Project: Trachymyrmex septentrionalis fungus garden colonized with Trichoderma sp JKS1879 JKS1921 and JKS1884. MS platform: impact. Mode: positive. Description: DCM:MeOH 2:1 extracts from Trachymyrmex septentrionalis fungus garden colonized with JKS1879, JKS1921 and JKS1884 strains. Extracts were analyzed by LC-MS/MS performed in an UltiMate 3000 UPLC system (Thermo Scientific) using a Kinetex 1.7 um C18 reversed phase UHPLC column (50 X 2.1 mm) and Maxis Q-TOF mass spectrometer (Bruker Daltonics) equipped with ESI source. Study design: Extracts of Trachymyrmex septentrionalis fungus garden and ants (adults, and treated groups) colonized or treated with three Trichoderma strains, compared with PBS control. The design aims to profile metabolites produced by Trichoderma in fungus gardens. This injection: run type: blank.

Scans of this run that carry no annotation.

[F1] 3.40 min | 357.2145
mass	rel. int.
337.1978	0.06
324.2113	0.13
315.1564	0.06
297.9919	0.05
295.1313	0.07
275.1339	0.08
263.1671	0.08
259.1436	0.05
228.1203	0.08
217.1249	0.15
216.1233	1.00
202.1089	0.65
191.1418	0.06
176.0919	0.12
159.0669	0.50
156.1061	0.06
145.0521	0.10
123.1200	0.39
120.0857	0.06
115.0447	0.16
102.0962	0.08
99.0503	0.07

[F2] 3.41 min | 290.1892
mass	rel. int.
273.0609	0.06
245.1505	0.12
228.1254	0.14
219.0884	0.07
216.9762	0.06
214.1280	0.07
203.0823	0.07
202.1090	1.00
189.1574	0.07
186.9915	0.08
184.1667	0.10
162.0759	0.07
145.0548	0.41
144.0675	0.07
138.0909	0.08
123.1189	0.17
119.0374	0.06
107.0579	0.08
103.0968	0.06
102.0967	0.25
99.0501	0.15
95.0899	0.09

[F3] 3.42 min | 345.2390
mass	rel. int.
288.2028	0.15
271.1790	0.05
261.1619	0.05
234.1669	0.04
233.1678	0.18
185.1062	0.13
175.1204	0.18
158.0966	0.03
142.0890	0.04
121.0904	0.05
120.0855	0.23
115.1343	0.10
114.1317	1.00
114.0948	0.03

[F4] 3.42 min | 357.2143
mass	rel. int.
324.2157	0.11
298.1994	0.06
257.1655	0.07
250.1595	0.06
249.1855	0.06
245.1507	0.11
242.1379	0.11
240.1343	0.09
217.1239	0.22
216.1245	1.00
203.1121	0.13
202.1101	0.83
188.0809	0.06
176.0942	0.10
159.0659	0.23
156.1059	0.07
145.0524	0.16
143.0959	0.15
140.1478	0.09
129.0765	0.07
123.1173	0.21
102.0957	0.07

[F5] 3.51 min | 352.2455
mass	rel. int.
313.2041	0.03
233.1670	0.08
215.0190	0.03
193.1061	0.12
192.1046	1.00
175.1193	0.05
133.0892	0.06
132.0850	0.23
121.1078	0.03
120.0855	0.06
114.1322	0.28
100.1174	0.18

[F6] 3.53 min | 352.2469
mass	rel. int.
302.2178	0.06
261.1601	0.05
233.1654	0.22
192.1039	0.16
185.1062	0.12
175.1216	0.16
156.1070	0.04
132.0837	0.03
128.1104	0.03
120.0846	0.14
115.1352	0.10
114.1315	1.00
100.1180	0.37

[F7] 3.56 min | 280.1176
mass	rel. int.
235.1171	0.08
234.1158	0.34
192.0678	0.52
180.0580	0.03
179.0532	0.07
178.0525	1.00
166.0511	0.06
151.0426	0.05

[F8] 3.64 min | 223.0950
mass	rel. int.
213.8816	0.10
197.0981	0.09
196.0889	0.21
195.0912	1.00
195.0061	0.16
194.0829	0.43
179.0266	0.09
161.0972	0.09
159.9757	0.11
152.1093	0.35
151.1005	0.23
150.0930	0.77
145.1013	0.09
136.0743	0.09
134.9460	0.09
113.0649	0.11
110.1024	0.31
109.1110	0.16
109.0728	0.16
107.0936	0.10
99.0137	0.10
95.0891	0.10

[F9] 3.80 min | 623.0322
mass	rel. int.
623.0321	1.00
559.0187	0.04
558.0172	0.31
541.0084	0.11
540.0052	0.96
478.9887	0.05
477.9885	0.37
475.9934	0.21
457.9834	0.07
455.9868	0.21
415.9705	0.14
413.9759	0.15
395.9664	0.04
393.9696	0.23
353.9573	0.04
351.9597	0.09
333.9486	0.04
331.9543	0.10
329.9570	0.04
289.9420	0.07
287.9471	0.04
269.9372	0.04

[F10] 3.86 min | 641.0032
mass	rel. int.
641.0033	0.08
605.0216	0.04
603.0273	0.11
602.0236	1.00
572.1178	0.04
562.0034	0.04
539.9951	0.04
518.0074	0.07
499.2675	0.04
431.1766	0.04
415.1309	0.04
412.9815	0.05
286.1867	0.04
281.1353	0.04
277.0796	0.04
272.0273	0.04
254.1248	0.04
253.0558	0.04
215.1361	0.04
175.0940	0.04
127.9945	0.05
125.0631	0.05

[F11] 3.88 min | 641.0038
mass	rel. int.
631.0070	0.08
604.0515	0.08
603.0272	0.20
602.0220	1.00
591.1503	0.09
582.0236	0.09
476.6674	0.09
422.1754	0.09
417.0924	0.09
367.1706	0.08
343.1489	0.09
339.1082	0.08
301.0599	0.10
291.9932	0.07
272.0757	0.08
271.1758	0.08
269.1073	0.07
258.1109	0.08
226.1188	0.08
225.0794	0.08
190.0532	0.11
171.1360	0.10

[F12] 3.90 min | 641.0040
mass	rel. int.
641.0045	0.08
637.9851	0.06
622.0233	0.08
619.9653	0.05
607.2772	0.04
603.0218	0.11
602.0245	1.00
601.9462	0.06
582.0029	0.05
562.0249	0.05
546.2626	0.04
542.0144	0.05
540.0110	0.08
521.9943	0.04
517.9891	0.05
474.1393	0.04
441.1683	0.07
389.0490	0.05
309.9633	0.04
217.1352	0.05
212.0938	0.04
106.0565	0.05

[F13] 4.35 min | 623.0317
mass	rel. int.
623.0316	0.92
558.0159	0.36
541.0073	0.10
540.0054	1.00
478.9902	0.04
477.9885	0.41
475.9927	0.25
457.9827	0.07
455.9847	0.20
415.9716	0.16
413.9770	0.14
393.9698	0.22
373.9631	0.04
353.9553	0.05
351.9577	0.09
333.9478	0.04
331.9532	0.13
329.9580	0.04
291.9377	0.04
290.9276	0.05
289.9440	0.08
269.9389	0.04

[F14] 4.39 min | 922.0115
mass	rel. int.
922.0126	1.00
790.0056	0.03
746.9091	0.02
739.1478	0.02
695.7875	0.02
646.0471	0.01
644.0212	0.02
467.3457	0.01
467.2527	0.01
389.1825	0.01
370.1941	0.01
353.2158	0.01
312.2502	0.01
305.1717	0.18
303.1582	0.02
303.1196	0.04
299.2118	0.01
244.9277	0.02
191.0578	0.02
179.0455	0.02
177.0580	0.03

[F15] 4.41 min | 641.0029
mass	rel. int.
641.0040	0.18
622.0354	0.07
611.2143	0.05
603.0203	0.16
602.0238	1.00
582.0295	0.09
562.2804	0.06
554.2103	0.06
441.2835	0.05
438.8754	0.05
396.0906	0.05
331.2282	0.05
325.1099	0.05
297.1858	0.07
261.1105	0.05
250.1825	0.05
212.0540	0.05
179.0461	0.05
177.0581	0.05
171.0845	0.06
125.9921	0.05
123.0098	0.05

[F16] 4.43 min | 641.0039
mass	rel. int.
638.3174	0.05
622.0157	0.05
621.4731	0.05
603.0269	0.23
602.0264	1.00
582.0348	0.09
572.9943	0.07
528.8799	0.06
509.9057	0.05
508.2210	0.05
490.0760	0.05
413.0254	0.05
394.9814	0.06
372.9175	0.06
351.0396	0.05
347.1757	0.06
245.0676	0.05
225.1138	0.05
215.0017	0.05
193.0883	0.05
189.1275	0.05
116.0805	0.07

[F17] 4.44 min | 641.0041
mass	rel. int.
640.9979	0.18
621.9221	0.06
603.0231	0.29
602.0222	1.00
583.0355	0.06
582.0150	0.15
540.0051	0.11
538.0059	0.06
531.2915	0.05
518.0114	0.07
440.9817	0.06
415.0901	0.06
334.9458	0.06
332.0856	0.05
300.9861	0.06
297.1457	0.05
253.0857	0.05
204.1023	0.06
200.1102	0.06
184.1757	0.07
173.1353	0.06
151.1162	0.07

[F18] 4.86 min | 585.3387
mass	rel. int.
585.3372	0.21
558.0157	0.22
538.3386	0.09
491.3008	0.05
475.9923	0.06
372.2194	0.07
371.2159	0.31
349.9397	0.04
327.9563	0.04
324.2154	0.24
298.2288	0.04
298.1956	0.07
217.1227	0.07
216.1248	1.00
202.9869	0.04
202.1083	0.30
162.0803	0.04
159.0682	0.15
149.1025	0.05
139.1234	0.04
123.1203	0.16
115.0440	0.07

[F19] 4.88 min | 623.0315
mass	rel. int.
623.0331	0.88
558.0167	0.36
541.0093	0.11
540.0066	1.00
478.9874	0.05
477.9896	0.41
475.9938	0.24
457.9842	0.07
455.9866	0.21
415.9709	0.14
413.9766	0.14
395.9650	0.04
393.9698	0.24
373.9652	0.05
353.9551	0.04
351.9595	0.10
331.9529	0.11
291.9372	0.04
289.9437	0.08
287.9473	0.05
274.9326	0.04
269.9376	0.04

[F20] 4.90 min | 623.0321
mass	rel. int.
623.0318	1.00
558.0160	0.35
541.0065	0.13
540.0050	0.97
478.9843	0.04
477.9882	0.39
475.9928	0.24
457.9821	0.05
455.9854	0.21
415.9711	0.13
413.9742	0.15
393.9692	0.22
353.9564	0.04
352.9450	0.04
351.9599	0.07
331.9536	0.11
311.9476	0.05
291.9368	0.04
289.9439	0.07
287.9479	0.04
269.9359	0.05
125.9953	0.04

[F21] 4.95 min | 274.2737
mass	rel. int.
274.2729	1.00
257.2691	0.11
257.1080	0.05
256.2646	0.15
232.9157	0.04
230.2528	0.06
229.2016	0.04
228.2317	0.04
212.2365	0.04
188.9681	0.04
179.1025	0.04
174.1456	0.04
167.0252	0.05
160.1279	0.06
145.0497	0.05
144.0912	0.04
106.0917	0.13
102.0918	0.04

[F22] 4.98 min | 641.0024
mass	rel. int.
622.9903	0.12
622.0487	0.10
603.0237	0.12
602.0281	1.00
601.9564	0.09
601.9193	0.10
540.0181	0.28
527.3227	0.09
488.2725	0.09
478.9882	0.09
466.8747	0.09
454.2605	0.09
419.0034	0.11
359.1498	0.10
298.0149	0.09
269.9748	0.09
256.2741	0.11
247.0890	0.10
217.0850	0.10
161.1255	0.09
133.9732	0.09
104.1121	0.09

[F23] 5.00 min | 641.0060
mass	rel. int.
641.0034	0.41
603.0289	0.44
602.0219	1.00
558.0081	0.14
546.3016	0.14
518.9051	0.16
517.9946	0.19
510.1550	0.13
497.2552	0.13
417.2426	0.13
356.9820	0.15
345.2272	0.13
336.9866	0.14
333.2047	0.16
325.0539	0.16
303.1683	0.14
300.9766	0.15
255.1460	0.19
251.9650	0.16
247.0291	0.15
192.0697	0.17
135.1093	0.16

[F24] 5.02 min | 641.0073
mass	rel. int.
639.2461	0.09
622.0295	0.09
603.0208	0.13
602.0256	1.00
579.2796	0.10
542.5591	0.10
540.0138	0.11
519.2186	0.14
517.9934	0.09
465.0822	0.09
371.9780	0.13
370.9814	0.08
303.0570	0.09
284.8949	0.09
227.0213	0.08
213.0466	0.08
192.0718	0.08
176.0954	0.08
164.9211	0.09
164.0594	0.08
131.0845	0.09
104.1119	0.08

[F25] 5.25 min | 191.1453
mass	rel. int.
167.9506	0.05
161.0700	0.06
154.9718	0.04
153.0108	0.05
149.0974	0.11
146.0776	0.05
135.0943	0.06
133.1082	0.07
132.0628	0.05
131.0529	0.06
128.9913	0.04
128.0611	0.05
121.0682	0.29
107.0533	1.00
105.0749	0.11
103.0574	0.08

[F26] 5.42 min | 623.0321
mass	rel. int.
623.0314	0.94
559.0216	0.04
558.0165	0.37
541.0069	0.12
540.0051	1.00
478.9871	0.06
477.9886	0.37
475.9928	0.23
457.9839	0.06
455.9856	0.22
415.9711	0.14
413.9755	0.15
395.9640	0.05
393.9707	0.20
353.9534	0.04
351.9604	0.09
331.9536	0.11
329.9566	0.04
291.9380	0.04
290.9272	0.04
289.9432	0.07
269.9370	0.04

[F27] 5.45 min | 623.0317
mass	rel. int.
623.0290	0.87
558.0138	0.32
541.0046	0.11
540.0029	1.00
478.9841	0.05
477.9855	0.38
475.9913	0.23
457.9819	0.07
455.9853	0.20
415.9709	0.13
413.9750	0.14
395.9626	0.04
393.9680	0.25
373.9629	0.04
353.9533	0.05
351.9578	0.08
333.9488	0.04
331.9517	0.11
329.9568	0.05
290.9245	0.04
289.9431	0.08
274.9312	0.04

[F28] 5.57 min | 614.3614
mass	rel. int.
596.3857	0.15
584.3232	0.20
583.3171	0.54
513.2964	0.11
512.2880	0.56
498.2787	0.12
427.2360	0.48
425.2521	0.13
424.2496	0.41
388.2264	0.28
360.2282	0.14
342.1802	0.24
339.2064	0.33
337.1055	0.22
303.1711	0.86
268.1664	0.86
245.1314	0.23
240.1810	0.12
183.1148	0.40
155.1196	0.18
121.0892	0.17
120.0865	1.00

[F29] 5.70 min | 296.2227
mass	rel. int.
277.2032	0.06
266.9897	0.06
263.1443	0.06
253.1952	0.29
252.0093	0.06
182.1315	0.06
180.1480	0.08
155.0903	0.08
149.0695	0.14
145.0569	0.06
143.0896	0.05
137.0986	0.06
133.1040	0.08
123.1173	0.07
121.0669	0.08
108.0576	0.06
107.0550	1.00
105.0737	0.05

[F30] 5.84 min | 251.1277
mass	rel. int.
219.1251	0.06
219.0952	0.07
218.0842	0.06
205.0900	0.06
188.0826	0.13
187.1136	0.06
177.0957	0.08
165.0849	0.11
164.0878	1.00
164.0475	0.10
161.0922	0.06
150.0686	0.07
149.0600	0.30
145.0690	0.09
138.0590	0.11
136.0546	0.82
134.0725	0.11
133.9756	0.06
123.0449	0.06
122.0374	0.06
121.0324	0.99
95.0551	0.09

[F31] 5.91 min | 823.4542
mass	rel. int.
456.2475	0.10
455.2483	0.48
371.1998	0.15
370.1967	0.74
369.2117	0.20
355.1927	0.04
342.2048	0.14
284.1610	0.11
283.1770	0.04
270.1448	0.18
266.1472	0.09
259.1166	0.03
258.1128	0.09
257.1133	1.00
256.1308	0.09
185.0974	0.06
128.0767	0.10
102.0612	0.06

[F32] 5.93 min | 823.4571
mass	rel. int.
823.4534	0.05
456.2534	0.14
455.2513	0.47
441.2348	0.08
440.2466	0.05
440.1389	0.06
372.1964	0.07
371.2026	0.24
370.1980	1.00
369.2188	0.19
355.1979	0.08
342.2076	0.12
284.1634	0.06
271.1297	0.08
266.1451	0.11
259.1227	0.06
258.1141	0.18
257.1133	0.93
256.1231	0.14
207.0596	0.05
128.0707	0.06
102.0624	0.14

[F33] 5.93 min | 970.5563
mass	rel. int.
967.4376	0.13
966.4518	0.09
771.4789	0.25
770.4802	0.50
769.4808	1.00
739.4182	0.21
738.4184	0.18
731.4051	0.10
731.3731	0.11
715.3826	0.10
655.3683	0.09
654.3604	0.12
653.3665	0.39
652.3657	0.21
568.3041	0.14
523.3320	0.10
440.2524	0.59
375.2253	0.23
356.1971	0.14
355.1958	0.35
282.1832	0.14
197.1293	0.14

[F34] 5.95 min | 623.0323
mass	rel. int.
623.0319	0.89
558.0157	0.33
541.0082	0.10
540.0049	1.00
478.9895	0.04
477.9876	0.41
475.9926	0.23
457.9819	0.07
455.9856	0.20
415.9715	0.14
413.9749	0.14
395.9648	0.05
393.9695	0.22
373.9640	0.04
353.9542	0.05
351.9586	0.07
333.9505	0.04
331.9525	0.12
309.9515	0.04
289.9411	0.06
287.9472	0.05
125.9953	0.04

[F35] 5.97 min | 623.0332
mass	rel. int.
623.0321	0.96
559.0190	0.05
558.0160	0.37
541.0090	0.11
540.0051	1.00
478.9855	0.04
477.9897	0.41
475.9935	0.24
457.9813	0.05
455.9859	0.23
415.9715	0.15
413.9768	0.15
395.9650	0.04
393.9694	0.25
353.9556	0.05
351.9586	0.10
331.9537	0.13
329.9560	0.04
291.9379	0.05
289.9433	0.07
287.9483	0.04
269.9370	0.05

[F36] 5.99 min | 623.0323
mass	rel. int.
623.0312	0.95
558.0173	0.33
541.0065	0.11
540.0052	1.00
478.9868	0.05
477.9881	0.39
475.9935	0.22
457.9836	0.07
455.9871	0.22
415.9719	0.14
413.9761	0.16
395.9657	0.04
393.9709	0.24
373.9649	0.04
353.9535	0.05
351.9601	0.09
331.9536	0.11
329.9567	0.05
291.9389	0.04
289.9426	0.08
287.9473	0.04
125.9960	0.04

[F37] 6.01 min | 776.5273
mass	rel. int.
776.5289	1.00
774.5302	0.03
760.5426	0.02
631.4064	0.02
498.0563	0.01
461.3166	0.01
417.1708	0.02
408.2536	0.02
375.0754	0.02
341.1953	0.02
340.2890	0.06
339.2889	0.08
334.2156	0.02
327.1303	0.01
268.1294	0.02
265.0275	0.01
261.1109	0.01
213.0042	0.02
184.0747	0.03
159.1231	0.01
123.1193	0.02
104.1039	0.01

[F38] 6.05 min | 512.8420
mass	rel. int.
455.2569	0.11
453.3058	0.10
427.2582	0.12
370.2063	0.11
368.2526	0.41
356.1895	0.22
353.2202	0.12
342.2131	0.09
340.2598	0.20
328.1973	0.14
299.1718	0.34
271.1790	0.14
271.1385	0.12
270.1872	0.15
269.1868	1.00
257.1246	0.15
242.1500	0.14
212.1652	0.81
200.1036	0.12
184.1698	0.25
129.1047	0.11
118.1273	0.14

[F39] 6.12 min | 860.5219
mass	rel. int.
826.5194	0.11
825.5201	0.24
811.4787	0.09
810.4659	0.20
712.4089	0.23
711.4065	0.43
613.4227	0.12
612.4069	0.71
608.3799	0.08
594.3657	0.19
544.3292	0.12
510.3094	0.10
509.3084	0.32
499.2981	0.22
498.2905	1.00
413.2382	0.48
381.2478	0.41
301.1577	0.09
300.1552	0.41
296.1970	0.30
282.1456	0.15
211.1430	0.14

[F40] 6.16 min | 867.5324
mass	rel. int.
840.5415	0.15
839.5336	0.24
810.4700	0.21
736.4362	0.10
712.4111	0.21
711.4053	0.54
626.3520	0.11
613.4133	0.26
612.4069	0.67
609.3752	0.11
608.3762	0.34
523.3237	0.20
509.3090	0.18
499.2944	0.22
498.2911	1.00
414.2375	0.09
413.2375	0.46
412.2536	0.17
399.2254	0.12
381.2507	0.30
300.1547	0.21
296.1966	0.23

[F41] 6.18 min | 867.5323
mass	rel. int.
840.5442	0.32
839.5308	0.30
811.4736	0.14
810.4714	0.26
712.4069	0.29
711.4062	0.86
613.4105	0.37
612.4103	0.78
608.3771	0.47
523.3218	0.34
509.3079	0.23
499.2953	0.21
498.2900	0.76
485.2764	0.17
484.2755	1.00
413.2387	0.25
412.2542	0.17
400.2330	0.14
399.2243	0.50
381.2488	0.55
296.1949	0.37
286.1406	0.23

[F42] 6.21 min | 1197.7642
mass	rel. int.
1197.7711	1.00
926.5565	0.06
669.3246	0.06
665.3407	0.07
658.2643	0.06
622.0391	0.05
611.3727	0.06
601.3768	0.06
556.2949	0.06
479.3331	0.05
462.2634	0.05
422.2858	0.06
413.1208	0.06
357.1772	0.07
268.1127	0.06
259.1830	0.06
257.1309	0.08
245.1321	0.06
211.1399	0.08
166.0884	0.06
163.1139	0.07
151.1096	0.05

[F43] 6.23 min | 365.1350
mass	rel. int.
365.1337	1.00
281.1111	0.02
264.0863	0.02
251.0873	0.02
244.0987	0.02
243.0980	0.08
179.1509	0.02
163.0783	0.04
159.0582	0.02
150.1248	0.02
124.1259	0.03
110.0744	0.02
105.0398	0.12

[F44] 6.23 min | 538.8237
mass	rel. int.
538.8241	1.00
531.3262	0.02
530.8205	0.06
530.3201	0.15
529.8185	0.27
521.3156	0.03
520.8125	0.05
467.2596	0.02
466.7730	0.01
466.2680	0.03
457.2646	0.01
438.2389	0.01
404.7331	0.02
395.7294	0.01
381.2147	0.02
361.1975	0.01
352.6934	0.01
352.1942	0.03
339.1912	0.02
338.6884	0.03
312.6739	0.01
289.1572	0.02

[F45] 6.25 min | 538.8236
mass	rel. int.
538.8232	1.00
536.6152	0.03
530.8222	0.06
530.3190	0.15
529.8187	0.20
521.8168	0.02
521.3082	0.03
520.8123	0.04
467.2650	0.03
466.2680	0.02
438.2323	0.01
404.7311	0.01
381.7214	0.01
381.2195	0.03
361.2014	0.02
360.1910	0.02
352.6955	0.02
352.1941	0.04
338.6915	0.04
329.6852	0.02
289.1544	0.04
212.1658	0.02

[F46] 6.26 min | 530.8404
mass	rel. int.
453.3090	0.11
395.2588	0.04
369.2551	0.09
368.2545	0.34
367.2363	0.07
356.1870	0.10
341.2627	0.04
340.2574	0.23
328.1959	0.07
310.2048	0.07
299.1747	0.06
271.1414	0.05
270.1910	0.14
269.1857	1.00
242.1529	0.06
231.2080	0.10
213.1706	0.13
212.1656	0.95
185.1712	0.05
184.1717	0.43
129.1017	0.06
118.1274	0.39

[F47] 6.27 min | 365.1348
mass	rel. int.
365.1346	1.00
317.2063	0.01
313.0892	0.01
285.1417	0.02
279.1908	0.01
275.2013	0.01
259.0852	0.01
255.1572	0.01
247.0310	0.01
244.1103	0.02
243.0991	0.11
231.0918	0.02
211.0824	0.01
195.9877	0.01
176.0930	0.01
168.0842	0.02
167.0581	0.02
134.9956	0.01
128.0666	0.02
105.0426	0.05

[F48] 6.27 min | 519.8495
mass	rel. int.
453.3078	0.23
441.2816	0.11
384.2309	0.09
368.2531	0.64
367.2343	0.20
356.1899	0.33
340.2592	0.39
328.1974	0.13
299.1696	0.29
271.1740	0.24
271.1403	0.18
270.1913	0.15
269.1853	0.96
257.1271	0.16
243.1490	0.10
242.1514	0.16
212.1668	1.00
200.1038	0.11
184.1702	0.26
184.0767	0.14
129.1057	0.21
118.1270	0.14

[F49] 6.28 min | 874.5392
mass	rel. int.
840.5385	0.13
839.5309	0.28
824.4851	0.15
736.4312	0.14
726.4199	0.13
725.4163	0.32
711.4024	0.12
626.4191	0.14
625.3660	0.14
613.4091	0.20
612.4053	0.57
608.3745	0.36
523.3207	0.21
513.3073	0.27
512.3061	1.00
509.3061	0.15
498.2880	0.28
414.2417	0.13
413.2377	0.64
381.2477	0.33
300.1550	0.33
296.1967	0.20

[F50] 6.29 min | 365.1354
mass	rel. int.
365.1328	1.00
315.0681	0.03
248.0599	0.02
244.1034	0.02
243.1003	0.17
233.1532	0.03
190.9416	0.02
184.0771	0.02
182.0695	0.02
175.1544	0.02
175.0718	0.03
174.1043	0.02
165.0816	0.02
163.0765	0.05
126.1379	0.03
123.1220	0.03
105.0387	0.06

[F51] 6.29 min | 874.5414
mass	rel. int.
839.5328	0.26
824.4904	0.15
726.4231	0.13
725.4229	0.28
711.4035	0.13
626.4247	0.14
625.3663	0.12
613.4084	0.22
612.4069	0.55
609.3807	0.11
608.3749	0.38
523.3209	0.23
513.3097	0.25
512.3066	1.00
509.3072	0.14
498.2918	0.29
414.2406	0.16
413.2378	0.57
412.2534	0.17
381.2485	0.29
300.1547	0.40
296.1950	0.16

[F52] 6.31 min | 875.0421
mass	rel. int.
839.5453	0.28
824.4830	0.21
725.4148	0.61
711.4029	0.25
634.3928	0.39
613.4153	0.21
612.4083	0.72
608.3770	0.33
523.3256	0.24
512.3077	0.52
509.3086	0.23
499.3019	0.34
498.2916	1.00
440.2487	0.30
413.2399	0.52
412.2565	0.21
399.2234	0.68
381.2474	0.51
355.1992	0.21
296.1960	0.45
286.1376	0.22
184.0750	0.57

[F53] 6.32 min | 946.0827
mass	rel. int.
852.5178	0.06
851.4982	0.14
837.4744	0.07
770.4921	0.04
769.4963	0.13
768.4988	0.28
756.4863	0.08
755.4850	0.47
754.4847	1.00
739.4174	0.14
738.4179	0.40
654.3609	0.08
653.3625	0.26
568.3016	0.05
509.3069	0.09
441.2520	0.09
440.2505	0.45
381.2438	0.05
374.2409	0.07
355.1965	0.24
282.1819	0.07
270.1461	0.05

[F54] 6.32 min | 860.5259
mass	rel. int.
824.4727	0.08
823.4621	0.21
738.4180	0.17
669.3937	0.08
668.3797	0.19
667.3751	0.62
666.4122	0.15
613.4108	0.34
612.4070	0.97
581.3672	0.09
568.3127	0.18
509.3073	0.32
442.2609	0.24
441.2520	0.35
440.2485	1.00
381.2470	0.30
356.2022	0.16
355.1961	0.52
313.1877	0.11
296.1985	0.26
256.1312	0.32
184.0756	0.15

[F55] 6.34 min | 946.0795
mass	rel. int.
938.5226	0.05
852.5030	0.07
851.4996	0.12
769.4961	0.08
768.4988	0.18
756.4905	0.13
755.4833	0.41
754.4813	1.00
740.4167	0.08
739.4185	0.14
738.4137	0.38
654.3640	0.10
653.3619	0.24
637.3672	0.08
568.3027	0.06
509.3074	0.07
441.2475	0.10
440.2473	0.39
381.2494	0.06
374.2359	0.08
355.1952	0.21
282.1822	0.08

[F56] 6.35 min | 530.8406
mass	rel. int.
368.2509	0.47
356.1909	0.29
340.2567	0.26
299.1770	0.26
285.2043	0.17
284.2043	0.32
283.2060	0.45
282.1771	0.18
271.1770	0.21
271.1429	0.18
269.1882	1.00
257.1275	0.16
231.2095	0.17
228.1864	0.20
227.1846	0.32
226.1794	0.71
214.1196	0.18
212.1674	0.83
200.1037	0.17
198.1870	0.40
184.1759	0.23
118.1274	0.31

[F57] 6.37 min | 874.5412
mass	rel. int.
840.5401	0.17
839.5360	0.31
824.4940	0.17
736.4340	0.09
726.4191	0.20
725.4208	0.58
626.3502	0.10
613.4122	0.20
612.4091	0.59
608.3770	0.28
523.3215	0.19
509.3080	0.11
499.2928	0.25
498.2924	1.00
414.2411	0.10
413.2395	0.44
412.2561	0.21
381.2495	0.24
300.1546	0.30
296.1965	0.16
282.1456	0.09
184.0756	0.11

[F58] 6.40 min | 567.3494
mass	rel. int.
482.2974	0.03
370.2133	0.04
369.2118	0.21
341.2144	0.04
270.1442	0.04
258.1346	0.03
257.1313	0.12
256.1295	1.00
242.1516	0.05
228.1413	0.03
214.1562	0.06
128.0758	0.17
101.0767	0.09

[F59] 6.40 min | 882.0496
mass	rel. int.
854.5625	0.12
853.5516	0.21
824.4924	0.11
736.4361	0.11
726.4235	0.14
725.4198	0.37
711.3970	0.15
626.4233	0.39
612.4097	0.18
608.3789	0.22
523.3250	0.20
513.3085	0.35
512.3068	1.00
509.3056	0.17
498.2922	0.35
414.2460	0.17
413.2365	0.74
412.2519	0.18
381.2484	0.23
300.1554	0.62
296.1964	0.28
282.1452	0.20

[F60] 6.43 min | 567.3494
mass	rel. int.
565.6462	0.07
564.6367	0.04
384.2164	0.07
370.2178	0.04
369.2103	0.20
324.1859	0.04
323.2146	0.04
312.3604	0.04
300.2934	0.04
297.2388	0.07
282.2814	0.07
271.1279	0.13
257.1338	0.23
256.1279	1.00
243.1493	0.04
228.1352	0.06
225.1320	0.07
214.1526	0.04
197.1382	0.05
161.0781	0.04
128.0697	0.08
101.0772	0.09
